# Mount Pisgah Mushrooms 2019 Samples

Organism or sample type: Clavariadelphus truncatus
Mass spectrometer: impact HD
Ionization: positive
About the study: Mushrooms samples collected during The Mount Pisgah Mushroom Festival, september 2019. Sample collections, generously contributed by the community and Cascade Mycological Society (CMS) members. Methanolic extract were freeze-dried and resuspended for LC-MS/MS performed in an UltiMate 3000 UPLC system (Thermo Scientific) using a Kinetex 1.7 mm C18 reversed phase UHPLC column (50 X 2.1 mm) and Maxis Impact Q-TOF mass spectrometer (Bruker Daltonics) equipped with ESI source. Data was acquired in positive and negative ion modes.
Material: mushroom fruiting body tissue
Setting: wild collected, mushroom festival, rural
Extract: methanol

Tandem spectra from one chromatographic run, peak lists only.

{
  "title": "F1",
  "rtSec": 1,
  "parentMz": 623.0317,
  "mz_values": [623.032,540.005,477.985,558.015,475.990,455.984,393.965,415.967,331.944,413.971,541.006,289.932,351.953,457.979],
  "intensity_values": [100,90,36,29,21,19,19,12,12,11,9,7,6,6]
}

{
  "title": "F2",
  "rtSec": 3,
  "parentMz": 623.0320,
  "mz_values": [623.032,540.004,477.986,558.015,475.990,455.984,393.963,413.971,415.968,541.005,331.943,351.952,289.933,457.979],
  "intensity_values": [100,88,32,25,16,16,16,12,10,9,8,7,5,4]
}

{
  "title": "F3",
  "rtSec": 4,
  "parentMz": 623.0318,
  "mz_values": [623.032,540.004,477.985,558.014,475.990,393.963,455.983,415.967,413.971,331.943,541.008,351.952,289.931,353.947],
  "intensity_values": [100,82,28,24,17,14,14,12,11,9,9,6,5,4]
}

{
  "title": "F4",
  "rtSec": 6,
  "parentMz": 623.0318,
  "mz_values": [623.032,540.004,477.986,558.015,475.989,393.963,455.981,413.971,415.965,541.007,331.945,351.953,457.980,478.983],
  "intensity_values": [100,87,31,27,18,16,16,11,11,10,8,7,5,5]
}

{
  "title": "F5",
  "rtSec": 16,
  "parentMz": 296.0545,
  "mz_values": [104.081,112.870,86.069,114.868,236.977,296.053,105.084,238.974,222.972,161.973,212.838,261.917,87.066,116.043],
  "intensity_values": [100,59,38,26,23,16,5,4,2,2,2,2,2,2]
}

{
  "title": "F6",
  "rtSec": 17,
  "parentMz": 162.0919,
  "mz_values": [162.092,102.065,103.012,85.000,98.034,104.016,84.016,86.002,84.053,85.042,116.047],
  "intensity_values": [100,75,63,51,5,4,4,3,3,2,2]
}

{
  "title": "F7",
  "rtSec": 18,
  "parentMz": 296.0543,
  "mz_values": [104.081,116.046,236.977,112.870,86.068,118.061,114.868,72.050,296.055,70.035,105.083,144.043,166.051,260.096],
  "intensity_values": [100,26,22,19,18,16,15,14,10,8,5,4,3,3]
}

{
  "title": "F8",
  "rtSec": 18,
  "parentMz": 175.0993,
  "mz_values": [70.035,98.033,130.075,116.046,87.015,158.070,88.047,114.028,175.099,118.062,71.019,112.063,72.049,128.085],
  "intensity_values": [100,21,20,11,6,5,3,3,3,3,3,3,2,2]
}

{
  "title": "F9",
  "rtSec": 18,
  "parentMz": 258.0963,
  "mz_values": [124.976,104.081,184.055,86.068,166.042,98.958,124.015,258.097,105.084,185.057,71.042,125.979,142.988],
  "intensity_values": [100,69,62,24,14,14,9,6,3,3,2,2,1]
}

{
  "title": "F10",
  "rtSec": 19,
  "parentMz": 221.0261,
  "mz_values": [104.081,138.032,144.043,84.016,158.061,72.051,140.049,87.993,186.056,86.032,126.031,96.016,131.033,122.036],
  "intensity_values": [100,61,49,37,29,26,22,22,21,20,19,19,16,14]
}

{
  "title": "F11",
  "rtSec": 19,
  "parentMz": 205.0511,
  "mz_values": [85.000,70.034,144.079,116.046,145.027,138.032,84.052,129.055,84.015,71.030,112.050,86.003,205.052,142.062],
  "intensity_values": [100,10,9,8,8,6,6,5,4,4,4,4,4,4]
}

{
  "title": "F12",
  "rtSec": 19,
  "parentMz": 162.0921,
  "mz_values": [162.091,102.065,84.999,103.013,98.033,84.015,70.034,81.006,114.067,110.046,103.067,116.045,102.026,104.021],
  "intensity_values": [100,82,57,54,16,14,5,4,4,4,4,4,3,3]
}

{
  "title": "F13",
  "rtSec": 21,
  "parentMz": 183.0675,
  "mz_values": [91.026,136.053,119.025,123.020,95.022,107.023,147.022,92.030,77.009,105.018,120.027,137.056,118.040,96.026],
  "intensity_values": [100,73,62,59,43,16,9,8,8,8,7,6,6,6]
}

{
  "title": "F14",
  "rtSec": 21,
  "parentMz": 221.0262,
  "mz_values": [86.068,84.016,72.052,87.994,134.004,98.033,138.031,144.047,70.034,102.029,69.040,126.031,96.016,112.050],
  "intensity_values": [100,26,21,15,12,11,11,10,8,8,7,7,6,6]
}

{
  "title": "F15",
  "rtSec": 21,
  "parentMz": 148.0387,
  "mz_values": [84.016,91.026,84.053,103.030,119.025,130.027,102.027,85.019,77.009,120.058,129.022,60.978,84.932,68.967],
  "intensity_values": [100,14,12,9,8,6,6,4,3,3,3,3,3,3]
}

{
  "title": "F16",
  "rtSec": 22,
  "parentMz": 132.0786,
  "mz_values": [86.068,69.039,84.015,87.070,70.038,84.051,69.997,87.014,85.020,119.010],
  "intensity_values": [100,21,11,9,5,5,2,2,2,1]
}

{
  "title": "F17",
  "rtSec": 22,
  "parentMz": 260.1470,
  "mz_values": [130.026,86.068,124.976,84.052,84.016,104.081,147.054,184.055,132.079,98.957,131.030,166.042,101.044,112.025],
  "intensity_values": [100,58,45,36,30,30,28,19,16,9,7,7,7,6]
}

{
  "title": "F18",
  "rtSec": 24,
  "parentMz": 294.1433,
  "mz_values": [230.123,258.120,212.112,276.131,161.047,86.068,128.083,231.126,143.035,132.079,88.011,127.015,112.014,87.004],
  "intensity_values": [100,40,28,21,20,14,11,10,9,9,8,8,7,7]
}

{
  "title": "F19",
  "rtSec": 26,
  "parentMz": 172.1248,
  "mz_values": [113.045,155.096,130.041,156.100,146.038,84.053,101.045,128.027,112.087,72.049,114.047,103.028,127.064,70.035],
  "intensity_values": [100,82,11,8,8,5,5,3,3,3,3,2,2,2]
}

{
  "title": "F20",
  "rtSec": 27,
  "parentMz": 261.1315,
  "mz_values": [86.068,200.111,144.079,85.000,130.027,84.052,131.034,182.098,84.016,144.043,228.107,87.003,128.083,148.036],
  "intensity_values": [100,96,64,39,38,37,23,23,22,21,19,17,16,13]
}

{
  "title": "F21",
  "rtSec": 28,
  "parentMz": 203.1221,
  "mz_values": [86.068,130.043,157.055,69.039,158.099,84.998,98.950,158.064,98.032,87.070,91.026,97.024,174.064,185.056],
  "intensity_values": [100,48,15,8,8,7,6,5,5,5,5,5,5,5]
}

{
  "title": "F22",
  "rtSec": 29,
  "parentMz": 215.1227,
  "mz_values": [116.045,70.034,72.051,154.066,138.079,117.047,125.047,196.091,95.031,84.053,156.052,179.064,79.026,136.051],
  "intensity_values": [100,38,38,6,5,5,5,5,3,3,2,2,2,2]
}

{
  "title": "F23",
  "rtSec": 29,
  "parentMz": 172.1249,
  "mz_values": [155.097,127.063,98.033,113.045,84.051,156.099,128.068,130.041,110.045,85.055,131.982,114.047,146.035,98.948],
  "intensity_values": [100,95,40,20,16,14,9,4,3,2,2,2,2,2]
}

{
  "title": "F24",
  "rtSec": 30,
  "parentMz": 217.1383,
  "mz_values": [72.051,116.046,70.035,98.032,117.048,132.021,84.998,73.054,130.039,79.027,118.063,91.028,84.052,110.045],
  "intensity_values": [100,51,18,5,5,3,3,2,2,2,2,2,2,2]
}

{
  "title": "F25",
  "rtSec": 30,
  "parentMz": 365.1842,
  "mz_values": [281.138,230.123,164.087,329.162,212.111,311.150,196.115,168.046,86.068,194.099,216.069,282.142,152.035,231.124],
  "intensity_values": [100,90,70,34,33,23,22,19,19,15,12,12,11,10]
}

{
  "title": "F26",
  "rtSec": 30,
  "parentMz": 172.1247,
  "mz_values": [127.063,155.097,98.034,84.052,113.047,156.101,84.932,128.065,112.060,130.042],
  "intensity_values": [100,57,16,13,8,6,5,5,3,3]
}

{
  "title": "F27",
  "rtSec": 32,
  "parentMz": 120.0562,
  "mz_values": [103.028,77.009,91.027,105.019,95.022,120.055,104.032,102.020,118.040,78.012,106.024,92.029,93.040,96.025],
  "intensity_values": [100,57,40,34,21,18,17,10,9,6,5,5,4,4]
}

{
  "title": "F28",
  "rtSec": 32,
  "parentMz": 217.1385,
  "mz_values": [72.051,135.044,116.045,170.016,134.037,70.035,156.985,117.049,124.990,152.988,128.987,158.984,106.039,136.047],
  "intensity_values": [100,82,77,43,42,31,18,17,17,14,14,13,12,12]
}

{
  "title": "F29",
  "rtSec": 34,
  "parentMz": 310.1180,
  "mz_values": [165.993,120.056,84.052,132.057,264.110,213.107,166.066,292.105,103.027,249.076,246.097,130.062,162.071,143.035],
  "intensity_values": [100,64,37,33,30,15,14,12,10,9,8,8,7,7]
}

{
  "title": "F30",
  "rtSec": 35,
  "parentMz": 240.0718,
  "mz_values": [151.018,149.013,177.035,194.064,123.019,105.043,121.005,147.041,79.025,133.041,152.019,95.023,146.039,136.052],
  "intensity_values": [100,43,27,20,17,17,15,8,7,7,6,5,4,4]
}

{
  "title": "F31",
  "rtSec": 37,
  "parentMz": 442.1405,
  "mz_values": [165.993,213.107,396.133,442.139,214.092,167.097,259.116,168.082,84.052,130.063,231.118,397.137,277.127,166.997],
  "intensity_values": [100,83,65,39,30,26,26,26,23,23,17,14,12,11]
}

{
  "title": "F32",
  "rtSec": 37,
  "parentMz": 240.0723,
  "mz_values": [151.017,149.013,177.035,105.043,194.062,79.025,123.018,121.004,133.040,139.016,107.023,102.028,110.046,84.999],
  "intensity_values": [100,42,36,21,15,15,14,14,11,9,7,7,6,6]
}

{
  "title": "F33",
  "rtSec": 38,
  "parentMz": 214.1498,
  "mz_values": [155.097,113.046,154.113,197.122,156.100,214.150,114.049,172.124,101.044,84.052,180.093],
  "intensity_values": [100,53,13,8,6,6,2,1,1,1,1]
}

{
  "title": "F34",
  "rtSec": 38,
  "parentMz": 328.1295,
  "mz_values": [264.110,292.106,132.058,120.056,310.116,246.099,166.065,161.047,143.036,130.041,144.057,198.073,265.113,162.070],
  "intensity_values": [100,84,68,63,33,31,29,24,20,20,18,17,16,16]
}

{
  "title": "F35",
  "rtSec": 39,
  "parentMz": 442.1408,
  "mz_values": [165.993,213.107,396.133,442.141,214.093,84.052,130.063,259.115,167.097,168.082,397.138,231.119,277.127,195.094],
  "intensity_values": [100,98,81,51,31,30,30,27,25,23,17,17,16,12]
}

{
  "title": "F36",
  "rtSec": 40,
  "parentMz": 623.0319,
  "mz_values": [623.031,540.004,477.986,558.015,475.990,393.965,455.984,413.971,415.967,331.945,541.008,351.951,457.980,289.932],
  "intensity_values": [100,81,31,26,18,15,15,13,10,9,9,6,5,5]
}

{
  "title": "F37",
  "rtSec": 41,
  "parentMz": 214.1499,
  "mz_values": [155.097,113.046,154.113,197.122,214.150,156.100,114.049,101.044,112.087,172.125],
  "intensity_values": [100,60,13,8,6,6,2,2,1,1]
}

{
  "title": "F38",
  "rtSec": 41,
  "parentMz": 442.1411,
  "mz_values": [165.994,213.108,396.133,442.141,214.091,84.052,130.062,167.099,397.137,168.083,259.115,195.095,277.127,231.119],
  "intensity_values": [100,90,67,46,35,26,25,25,22,21,20,14,12,12]
}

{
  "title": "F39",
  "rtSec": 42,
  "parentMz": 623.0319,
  "mz_values": [623.032,540.004,477.985,558.015,393.964,475.990,455.983,413.971,415.968,331.946,541.007,351.953,457.980,289.929],
  "intensity_values": [100,76,33,26,19,18,16,11,9,9,8,7,5,4]
}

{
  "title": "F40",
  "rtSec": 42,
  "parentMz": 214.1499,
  "mz_values": [155.097,113.046,154.112,197.122,214.149,156.100,114.049,172.125,101.044,84.053,112.088],
  "intensity_values": [100,60,14,9,7,6,2,2,1,1,1]
}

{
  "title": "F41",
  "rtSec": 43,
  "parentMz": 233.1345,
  "mz_values": [74.030,86.068,85.000,120.056,132.079,169.112,187.127,103.030,101.043,142.098,134.074,84.015,84.931,87.069],
  "intensity_values": [100,95,36,35,31,21,14,11,8,8,7,7,7,6]
}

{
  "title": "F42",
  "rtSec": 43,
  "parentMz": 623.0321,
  "mz_values": [623.032,540.005,477.986,558.016,393.963,475.990,455.984,413.970,415.967,541.008,331.944,351.952,289.932,353.947],
  "intensity_values": [100,82,33,28,18,17,16,15,12,9,9,7,5,4]
}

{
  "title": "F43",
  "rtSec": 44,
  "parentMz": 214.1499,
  "mz_values": [155.097,113.046,154.113,197.122,156.100,214.150,114.048,112.088,172.124,70.036,101.045,84.052],
  "intensity_values": [100,68,14,9,6,5,4,2,1,1,1,1]
}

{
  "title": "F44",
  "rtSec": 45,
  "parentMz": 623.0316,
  "mz_values": [623.032,540.004,477.986,558.015,393.964,475.991,455.984,415.967,331.945,413.970,541.006,351.951,289.930,373.956],
  "intensity_values": [100,82,32,27,21,17,17,12,10,10,10,7,6,4]
}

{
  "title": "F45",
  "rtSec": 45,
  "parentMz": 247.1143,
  "mz_values": [86.068,141.080,113.083,109.998,88.011,166.066,132.078,156.083,201.107,187.087,212.074,69.997,69.038,142.080],
  "intensity_values": [100,78,61,49,49,46,26,22,20,14,14,13,12,11]
}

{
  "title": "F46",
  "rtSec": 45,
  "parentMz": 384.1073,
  "mz_values": [252.059,162.057,192.033,234.046,188.038,206.050,136.039,253.061,189.040,148.041,216.033,198.075,384.106,120.056],
  "intensity_values": [100,28,19,16,12,12,10,7,3,3,2,2,2,2]
}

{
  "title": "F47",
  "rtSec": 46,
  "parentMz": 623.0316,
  "mz_values": [623.032,540.004,477.985,558.015,475.989,393.964,455.984,415.965,413.971,331.944,541.007,351.952,457.979,289.933],
  "intensity_values": [100,87,33,29,21,20,19,14,13,12,10,7,6,6]
}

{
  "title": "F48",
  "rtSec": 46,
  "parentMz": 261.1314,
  "mz_values": [84.016,86.068,132.079,102.029,197.110,85.017,243.120,129.043,152.085,144.046,87.069,84.998,136.036,198.112],
  "intensity_values": [100,59,47,36,30,6,6,5,5,5,4,4,3,3]
}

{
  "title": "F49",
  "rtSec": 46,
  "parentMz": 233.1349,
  "mz_values": [85.000,86.068,74.030,120.056,145.085,86.002,144.079,132.078,142.104,173.061,174.066,233.135,150.025,157.056],
  "intensity_values": [100,23,17,13,7,7,6,5,5,5,5,4,4,4]
}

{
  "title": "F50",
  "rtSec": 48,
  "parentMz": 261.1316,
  "mz_values": [84.016,86.068,197.111,132.080,102.028,158.071,85.023,141.042,243.121,162.052,85.002,84.054,146.082,130.022],
  "intensity_values": [100,83,51,50,24,9,9,8,7,6,6,5,4,4]
}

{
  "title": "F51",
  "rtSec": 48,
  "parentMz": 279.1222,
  "mz_values": [136.052,91.026,116.045,119.025,129.078,169.113,84.053,114.031,109.077,156.065,95.058,137.060,70.035,121.077],
  "intensity_values": [100,28,27,16,9,8,7,7,6,5,5,5,5,5]
}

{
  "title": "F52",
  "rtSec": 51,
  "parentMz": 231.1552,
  "mz_values": [86.068,116.046,85.000,69.039,70.035,72.051,135.058,144.082,88.084,110.048,117.047,87.072,106.043,170.994],
  "intensity_values": [100,44,29,13,10,7,3,3,3,3,3,2,2,2]
}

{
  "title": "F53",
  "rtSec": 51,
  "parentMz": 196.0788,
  "mz_values": [150.070,118.040,121.040,135.045,133.042,123.056,119.048,91.026,108.031,118.017,109.039,151.073,103.028,137.037],
  "intensity_values": [100,43,34,26,24,16,16,12,10,8,8,7,7,7]
}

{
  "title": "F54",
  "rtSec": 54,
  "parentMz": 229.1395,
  "mz_values": [116.045,86.068,70.034,72.050,117.047,69.039,154.066,122.045,160.994,151.022,130.042,197.033],
  "intensity_values": [100,75,50,11,5,5,4,3,3,3,3,3]
}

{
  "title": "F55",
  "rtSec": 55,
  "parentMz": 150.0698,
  "mz_values": [118.040,121.041,91.026,108.031,118.017,119.048,135.045,117.033,106.039,90.019,103.028,134.037,107.023,133.041],
  "intensity_values": [100,85,77,50,44,41,32,29,27,25,24,23,21,17]
}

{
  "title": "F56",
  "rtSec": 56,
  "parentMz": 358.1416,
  "mz_values": [162.071,294.122,150.070,174.072,160.055,322.118,220.082,340.131,206.066,276.111,133.042,208.080,186.073,196.079],
  "intensity_values": [100,98,95,84,50,49,35,34,29,23,22,18,17,16]
}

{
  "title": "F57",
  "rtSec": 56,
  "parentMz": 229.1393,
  "mz_values": [116.045,86.068,72.051,70.035,69.040,117.047,132.077,172.994,141.045,115.025,113.044,136.969,130.043,110.949],
  "intensity_values": [100,72,42,32,4,4,3,3,2,2,2,2,2,2]
}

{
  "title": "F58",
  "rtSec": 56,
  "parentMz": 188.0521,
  "mz_values": [118.040,143.051,115.030,144.057,146.038,142.043,91.026,117.033,170.039,106.919,116.035,119.044,155.038,130.042],
  "intensity_values": [100,50,29,24,24,19,15,14,9,8,6,5,4,4]
}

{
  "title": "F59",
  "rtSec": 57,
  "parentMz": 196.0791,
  "mz_values": [150.070,118.040,121.040,135.044,133.042,123.056,119.048,91.026,108.031,109.039,118.017,103.028,105.043,151.073],
  "intensity_values": [100,56,41,35,31,21,19,19,16,13,12,10,8,8]
}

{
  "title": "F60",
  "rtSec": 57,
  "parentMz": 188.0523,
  "mz_values": [118.040,143.051,115.029,146.038,142.043,91.026,144.058,117.034,170.040,116.034,155.039,159.927,130.041,119.042],
  "intensity_values": [100,62,35,31,29,23,23,16,9,8,6,5,4,4]
}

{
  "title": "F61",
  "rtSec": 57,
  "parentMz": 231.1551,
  "mz_values": [86.068,72.050,116.046,70.034,117.049,84.015,69.040,132.079,87.073,106.041,114.066,182.976,173.056,86.034],
  "intensity_values": [100,56,55,24,8,3,3,3,3,3,3,3,2,2]
}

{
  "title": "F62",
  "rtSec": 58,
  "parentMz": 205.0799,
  "mz_values": [118.040,146.038,143.051,144.058,132.057,142.043,115.029,170.040,130.042,159.070,117.035,188.052,91.027,147.041],
  "intensity_values": [100,87,40,37,25,19,16,16,15,13,11,11,7,7]
}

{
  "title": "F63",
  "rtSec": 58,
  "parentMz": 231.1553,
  "mz_values": [86.068,116.046,72.050,70.035,117.048,84.015,87.072,69.038,110.046,118.058,86.111,185.057,73.054,111.046],
  "intensity_values": [100,42,31,22,5,4,4,3,3,2,2,2,2,2]
}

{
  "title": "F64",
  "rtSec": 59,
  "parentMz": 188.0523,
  "mz_values": [118.040,143.051,115.029,146.038,144.058,142.043,91.026,117.033,170.040,119.044,116.035,140.026,106.919,92.030],
  "intensity_values": [100,65,33,33,27,25,19,17,14,8,7,7,6,5]
}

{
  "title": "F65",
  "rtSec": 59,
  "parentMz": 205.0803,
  "mz_values": [146.038,118.040,143.050,144.058,132.057,142.043,170.040,159.071,188.051,115.029,130.041,117.035,91.026,119.044],
  "intensity_values": [100,94,44,37,28,19,16,14,14,13,13,10,9,8]
}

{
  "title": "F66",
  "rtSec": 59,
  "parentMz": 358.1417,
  "mz_values": [294.122,174.072,150.070,162.071,322.118,160.056,133.042,186.072,340.128,276.112,121.041,206.066,161.050,228.087],
  "intensity_values": [100,90,78,69,42,39,34,33,33,27,26,24,22,20]
}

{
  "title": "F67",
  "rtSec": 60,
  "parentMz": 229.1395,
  "mz_values": [116.045,86.068,70.034,72.050,69.039,84.016,84.932,130.041,71.039,110.047,117.050,183.096,130.984,188.991],
  "intensity_values": [100,51,30,8,6,4,3,3,3,2,2,2,2,2]
}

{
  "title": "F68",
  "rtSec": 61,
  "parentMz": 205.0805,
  "mz_values": [118.041,146.038,143.051,144.058,132.059,130.041,142.042,170.041,147.041,117.033,117.045,91.026,115.029,188.052],
  "intensity_values": [100,74,45,42,24,20,16,14,11,10,10,10,9,9]
}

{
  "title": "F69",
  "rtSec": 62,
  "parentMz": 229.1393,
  "mz_values": [116.046,86.068,70.035,117.048,69.040,84.932,72.050,87.071,180.063,84.053,71.036,196.099],
  "intensity_values": [100,54,38,4,4,3,3,2,2,2,2,2]
}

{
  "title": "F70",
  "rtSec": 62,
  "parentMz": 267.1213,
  "mz_values": [120.056,166.065,74.031,136.039,165.993,121.059,146.040,130.979,182.980,105.042,110.044,151.057,93.041,159.060],
  "intensity_values": [100,32,15,13,9,7,6,6,5,5,5,5,4,4]
}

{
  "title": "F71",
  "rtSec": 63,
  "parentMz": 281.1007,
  "mz_values": [120.056,166.065,200.054,175.066,182.040,91.027,88.012,121.060,107.026,95.058,176.066,130.042,133.077,144.057],
  "intensity_values": [100,17,16,15,11,11,7,7,5,5,4,4,4,4]
}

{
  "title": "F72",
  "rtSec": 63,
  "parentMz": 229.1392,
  "mz_values": [116.046,86.068,70.035,196.092,117.052,98.034,129.048,118.918],
  "intensity_values": [100,33,25,5,3,2,2,1]
}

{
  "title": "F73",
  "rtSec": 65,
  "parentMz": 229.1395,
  "mz_values": [116.046,70.035,196.090,86.068,197.097,117.047,136.054,154.068,118.051,118.039,145.907,162.996,95.032,195.025],
  "intensity_values": [100,37,29,29,4,3,3,2,2,2,2,1,1,1]
}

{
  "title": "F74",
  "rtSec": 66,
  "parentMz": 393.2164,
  "mz_values": [230.123,309.171,164.087,357.196,355.177,307.156,231.129,212.113,150.073,194.099,216.106,310.173,231.153,196.116],
  "intensity_values": [100,55,17,17,14,14,12,10,10,9,8,8,8,7]
}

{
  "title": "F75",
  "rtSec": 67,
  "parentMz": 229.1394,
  "mz_values": [116.046,196.091,86.068,70.035,197.095,154.064,84.934,117.048,136.055,118.919,72.051,145.905,154.982,182.977],
  "intensity_values": [100,50,41,37,8,6,4,4,4,2,2,2,2,2]
}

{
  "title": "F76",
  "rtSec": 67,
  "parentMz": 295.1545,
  "mz_values": [136.039,120.056,166.066,84.016,86.068,231.097,165.033,169.008,186.074,102.028,121.059,137.041,182.975,247.932],
  "intensity_values": [100,66,22,19,14,11,8,5,4,4,4,4,4,3]
}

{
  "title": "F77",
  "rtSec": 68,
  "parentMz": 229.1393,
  "mz_values": [116.046,70.035,196.091,86.068,197.092,136.053,154.066,81.017,87.069,71.037,155.986,69.038,124.052,168.089],
  "intensity_values": [100,49,41,35,3,3,3,2,2,2,2,2,2,2]
}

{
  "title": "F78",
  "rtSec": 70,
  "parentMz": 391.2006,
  "mz_values": [230.123,307.154,309.170,355.177,164.087,212.111,373.188,170.100,229.137,231.126,310.178,194.098,150.069,86.068],
  "intensity_values": [100,37,34,24,23,21,11,11,11,10,10,9,9,8]
}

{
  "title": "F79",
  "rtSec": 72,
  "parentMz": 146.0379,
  "mz_values": [146.038,91.026,128.026,118.039,77.008,95.023,117.033,129.023,104.022,84.931,105.981,123.993,105.017,65.007],
  "intensity_values": [100,18,17,12,8,6,6,5,4,4,4,4,3,3]
}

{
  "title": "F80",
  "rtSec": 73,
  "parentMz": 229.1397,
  "mz_values": [116.045,86.068,70.035,72.050,196.090,164.993,130.042,188.996,147.039,117.049,145.079],
  "intensity_values": [100,61,49,46,8,6,6,4,4,4,4]
}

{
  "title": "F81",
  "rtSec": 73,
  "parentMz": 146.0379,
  "mz_values": [146.038,128.026,91.026,117.030,118.038,103.985,95.021,121.993,77.006,62.951],
  "intensity_values": [100,33,11,10,7,7,6,6,4,4]
}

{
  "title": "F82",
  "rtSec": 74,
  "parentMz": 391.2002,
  "mz_values": [230.122,307.154,355.178,212.112,309.170,164.087,231.127,248.131,198.095,116.045,168.084,194.102,229.131,196.078],
  "intensity_values": [100,36,26,23,18,13,13,12,11,9,7,7,7,6]
}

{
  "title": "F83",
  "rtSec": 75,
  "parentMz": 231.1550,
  "mz_values": [72.050,116.046,86.068,70.035,73.052,132.079,117.046,154.981,121.001,156.058],
  "intensity_values": [100,40,27,20,4,4,3,3,3,2]
}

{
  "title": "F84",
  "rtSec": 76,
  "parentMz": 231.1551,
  "mz_values": [72.051,116.045,86.068,132.078,70.035,73.053,117.049,87.068,152.965,228.969,133.078,170.978,188.992],
  "intensity_values": [100,31,23,8,8,7,2,2,2,2,2,2,2]
}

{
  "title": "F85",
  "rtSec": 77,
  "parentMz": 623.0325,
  "mz_values": [623.031,540.003,477.985,558.015,393.963,475.989,455.983,413.971,415.968,541.006,331.944,457.980,289.932,351.951],
  "intensity_values": [100,88,31,25,17,16,13,12,12,10,8,6,6,6]
}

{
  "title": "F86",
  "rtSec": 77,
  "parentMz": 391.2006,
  "mz_values": [230.123,307.154,355.175,164.087,212.111,309.169,231.128,170.058,194.099,116.044,229.138,242.091,356.179,337.167],
  "intensity_values": [100,47,33,21,20,16,15,12,11,10,10,9,7,6]
}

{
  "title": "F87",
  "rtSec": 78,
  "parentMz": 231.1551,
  "mz_values": [72.051,116.045,86.068,70.034,132.081,73.054],
  "intensity_values": [100,45,34,13,6,4]
}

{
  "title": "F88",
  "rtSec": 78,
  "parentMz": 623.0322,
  "mz_values": [623.031,540.004,477.985,558.016,393.964,475.990,455.983,415.966,413.971,331.943,541.006,351.951,457.976,289.931],
  "intensity_values": [100,81,31,26,17,15,15,12,11,8,7,7,5,4]
}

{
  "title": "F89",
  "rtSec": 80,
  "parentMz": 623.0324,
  "mz_values": [623.032,540.004,477.985,558.015,393.965,455.984,475.990,415.967,331.945,413.971,541.006,289.932,351.952,457.975],
  "intensity_values": [100,86,34,30,19,16,16,12,12,12,11,8,7,6]
}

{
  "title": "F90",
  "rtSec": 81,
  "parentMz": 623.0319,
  "mz_values": [623.032,540.004,477.985,558.015,393.966,475.990,455.983,415.968,413.971,331.945,541.009,351.952,289.931,457.978],
  "intensity_values": [100,89,39,27,21,19,16,14,12,11,10,7,6,6]
}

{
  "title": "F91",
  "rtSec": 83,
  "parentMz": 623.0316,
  "mz_values": [623.032,540.004,477.985,558.014,475.990,393.964,455.982,413.971,415.966,541.005,331.944,351.951,289.932,291.927],
  "intensity_values": [100,83,31,28,22,21,18,13,12,10,8,7,6,4]
}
